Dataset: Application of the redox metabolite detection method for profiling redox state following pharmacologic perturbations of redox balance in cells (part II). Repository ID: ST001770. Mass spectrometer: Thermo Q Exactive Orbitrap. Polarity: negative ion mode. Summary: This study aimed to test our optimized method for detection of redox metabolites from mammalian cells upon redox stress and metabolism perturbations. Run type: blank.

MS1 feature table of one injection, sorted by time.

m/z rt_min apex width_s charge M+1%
82.030 3.30 2.4e4 66 - -
187.134 3.30 2.1e4 9 - -
293.195 3.30 1.6e4 33 - -
291.025 3.30 1.5e4 19 - -
127.004 3.30 1.4e4 11 - -
691.556 3.30 1.3e4 7 - -
115.007 3.33 2.3e4 15 - -
475.322 3.33 1.9e4 11 - -
316.141 3.33 1.8e4 11 - -
314.886 3.33 1.4e4 22 - -
211.145 3.33 1.4e4 9 - -
255.160 3.33 1.3e4 17 - -
298.047 3.35 1.3e4 11 - -
153.092 3.37 2.5e4 61 - -
401.292 3.37 2.5e4 24 - -
212.002 3.37 2.2e4 13 - -
213.150 3.37 2.1e4 31 - -
96.985 3.37 1.9e4 26 - -
457.126 3.37 1.5e4 4 - -
376.862 3.37 1.5e4 15 - -
229.935 3.37 1.4e4 7 - -
231.073 3.37 1.3e4 17 - -
247.171 3.37 1.3e4 9 - -
337.206 3.37 1.3e4 11 - -
129.039 3.41 2.6e4 37 - -
132.868 3.41 2.6e4 20 - -
313.239 3.41 2.3e4 10 - -
275.013 3.41 2.0e4 11 - -
93.019 3.41 1.9e4 9 - -
123.009 3.41 1.9e4 22 - -
546.824 3.41 1.6e4 13 - -
149.010 3.41 1.6e4 15 - -
290.017 3.41 1.6e4 13 - -
239.093 3.41 1.3e4 11 - -
207.103 3.44 2.7e4 17 - -
80.012 3.44 2.1e4 13 - -
395.091 3.44 1.8e4 9 - -
192.103 3.44 1.8e4 13 - -
273.076 3.44 1.7e4 9 - -
96.009 3.44 1.7e4 20 - -
328.156 3.44 1.7e4 9 - -
323.169 3.44 1.6e4 7 - -
629.906 3.44 1.5e4 7 - -
490.303 3.44 1.3e4 11 - -
136.041 3.48 2.8e4 17 - -
145.087 3.48 2.4e4 44 - -
116.035 3.48 2.3e4 70 - -
246.898 3.48 2.0e4 11 - -
180.067 3.48 1.9e4 11 - -
181.087 3.48 1.9e4 15 - -
192.912 3.48 1.8e4 13 - -
153.031 3.48 1.8e4 9 - -
152.989 3.48 1.5e4 17 - -
365.165 3.48 1.3e4 4 - -
223.109 3.48 1.3e4 11 - -
461.062 3.48 1.3e4 35 - -
103.040 3.51 2.5e4 13 - -
125.097 3.51 2.4e4 22 - -
173.046 3.51 2.4e4 26 - -
251.032 3.51 2.2e4 9 - -
115.007 3.51 2.1e4 20 - -
99.926 3.51 2.1e4 31 - -
522.323 3.51 2.0e4 5 - -
257.240 3.51 1.9e4 15 - -
121.066 3.51 1.8e4 13 - -
319.900 3.51 1.4e4 9 - -
229.072 3.51 1.4e4 12 - -
249.171 3.55 2.5e4 44 - -
183.139 3.55 2.1e4 13 - -
426.938 3.55 2.1e4 20 - -
265.164 3.55 1.9e4 20 - -
305.994 3.55 1.6e4 15 - -
180.926 3.55 1.6e4 9 - -
174.041 3.59 2.1e4 17 - -
241.181 3.59 1.8e4 15 - -
243.160 3.59 1.8e4 7 - -
93.019 3.59 1.5e4 9 - -
423.234 3.59 1.4e4 28 - -
492.872 3.59 1.4e4 9 - -
444.199 3.59 1.4e4 4 - -
168.013 3.62 2.2e4 22 - -
235.182 3.62 2.0e4 33 - -
158.082 3.62 1.8e4 11 - -
348.883 3.62 1.7e4 7 - -
421.020 3.62 1.5e4 9 - -
239.092 3.62 1.4e4 4 - -
423.223 3.64 2.3e4 18 - -
262.145 3.64 2.1e4 74 - -
140.072 3.66 2.3e4 15 - -
215.129 3.66 2.1e4 17 - -
227.165 3.66 2.1e4 17 - -
270.252 3.66 2.1e4 31 - -
93.018 3.66 2.1e4 9 - -
290.017 3.66 2.0e4 7 - -
397.199 3.66 1.9e4 7 - -
130.096 3.66 1.8e4 11 - -
305.972 3.66 1.7e4 9 - -
246.898 3.66 1.5e4 20 - -
247.931 3.66 1.5e4 9 - -
327.985 3.70 3.0e4 15 - -
